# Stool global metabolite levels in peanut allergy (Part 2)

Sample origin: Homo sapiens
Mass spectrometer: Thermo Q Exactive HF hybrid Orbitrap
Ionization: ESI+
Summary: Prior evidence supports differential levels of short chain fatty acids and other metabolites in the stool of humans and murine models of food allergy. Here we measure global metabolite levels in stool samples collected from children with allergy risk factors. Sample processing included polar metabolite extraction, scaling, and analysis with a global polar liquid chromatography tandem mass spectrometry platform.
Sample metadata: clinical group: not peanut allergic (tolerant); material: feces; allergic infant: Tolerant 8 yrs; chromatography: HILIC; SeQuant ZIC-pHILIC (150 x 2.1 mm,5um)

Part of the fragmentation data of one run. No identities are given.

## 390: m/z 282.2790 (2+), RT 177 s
55.055 8
57.071 12
67.055 6
69.071 10
71.086 7
79.055 3
81.071 9
83.086 11
95.086 7
97.102 9
109.101 5
111.117 6
121.102 4
123.117 3
135.117 4
141.128 5
142.131 5
149.133 4
246.230 4
247.242 8
265.252 10
282.279 100

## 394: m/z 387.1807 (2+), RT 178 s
69.034 2
79.055 7
91.055 2
93.071 2
95.050 3
103.055 4
105.070 100
119.050 2
121.065 6
387.180 7

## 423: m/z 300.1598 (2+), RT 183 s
57.071 6
62.061 43
65.039 4
67.055 2
70.066 4
71.086 3
81.070 2
88.076 62
91.055 36
107.050 3
119.049 22
142.077 2
152.062 6
157.065 3
165.070 4
167.086 4
170.073 4
213.091 91
264.240 2
282.279 2
283.263 7
300.160 100

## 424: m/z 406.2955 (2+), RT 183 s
67.055 5
79.055 4
81.071 5
91.055 9
93.070 6
95.086 3
105.070 17
107.086 5
119.086 7
131.086 3
133.101 4
143.086 5
145.101 9
147.117 9
157.101 5
169.101 3
325.253 50
335.236 5
353.247 18
371.258 89
389.269 100
406.295 32

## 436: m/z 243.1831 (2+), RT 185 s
57.071 2
58.066 2
62.061 12
67.055 2
78.325 2
81.070 16
81.900 2
84.081 12
85.525 2
95.086 3
96.226 2
102.092 68
104.053 3
107.880 2
123.117 21
128.107 2
193.139 10
199.101 2
243.183 100
300.362 7
302.196 36
424.307 6

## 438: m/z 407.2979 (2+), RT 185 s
67.055 4
81.071 5
91.055 8
93.070 6
105.070 11
106.074 4
107.086 5
119.086 7
120.089 4
131.086 4
145.101 6
146.104 5
147.117 7
148.120 5
157.101 4
308.246 3
326.256 51
336.241 5
354.251 20
372.261 90
390.272 100
407.298 34

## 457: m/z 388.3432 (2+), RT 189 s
55.055 25
57.071 14
59.050 3
71.086 18
78.126 3
78.151 3
79.055 3
80.058 3
81.639 3
83.050 13
86.097 6
101.060 26
105.070 85
106.074 40
111.044 32
121.065 3
129.055 100
147.065 76
210.223 3
241.180 19
259.191 42
371.315 56

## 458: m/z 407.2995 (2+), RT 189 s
67.055 5
79.055 4
91.055 9
93.070 4
95.086 2
105.070 11
106.074 4
119.086 6
120.089 2
145.101 8
146.105 5
147.117 6
148.121 4
158.106 2
159.117 4
325.252 4
326.256 54
336.240 5
354.251 19
372.261 94
390.272 100
407.298 33

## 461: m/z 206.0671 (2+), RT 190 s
59.991 24
75.296 2
88.022 33
100.076 2
107.885 2
116.053 100
206.067 29

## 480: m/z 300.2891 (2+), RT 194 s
57.071 14
62.061 100
71.086 3
77.943 3
78.919 2
81.070 3
88.076 33
91.055 16
95.086 6
119.049 8
152.580 2
213.091 41
282.279 13
283.263 15

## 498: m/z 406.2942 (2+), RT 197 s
67.055 6
77.942 4
79.055 5
81.071 3
91.055 11
93.070 8
105.070 17
107.086 5
119.086 8
133.102 2
143.086 5
145.101 10
147.117 12
157.102 5
159.117 5
169.101 2
325.253 54
335.236 7
353.248 19
371.258 98
389.269 100
406.297 26

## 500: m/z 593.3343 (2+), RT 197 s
55.055 2
120.081 3
136.076 11
180.102 7
196.099 2
197.107 4
210.115 4
211.123 25
212.131 4
223.122 2
224.130 6
225.139 11
239.154 3
269.129 12
283.144 2
301.155 2
303.170 3
343.165 23
344.173 64
468.249 17
469.257 7
593.333 100
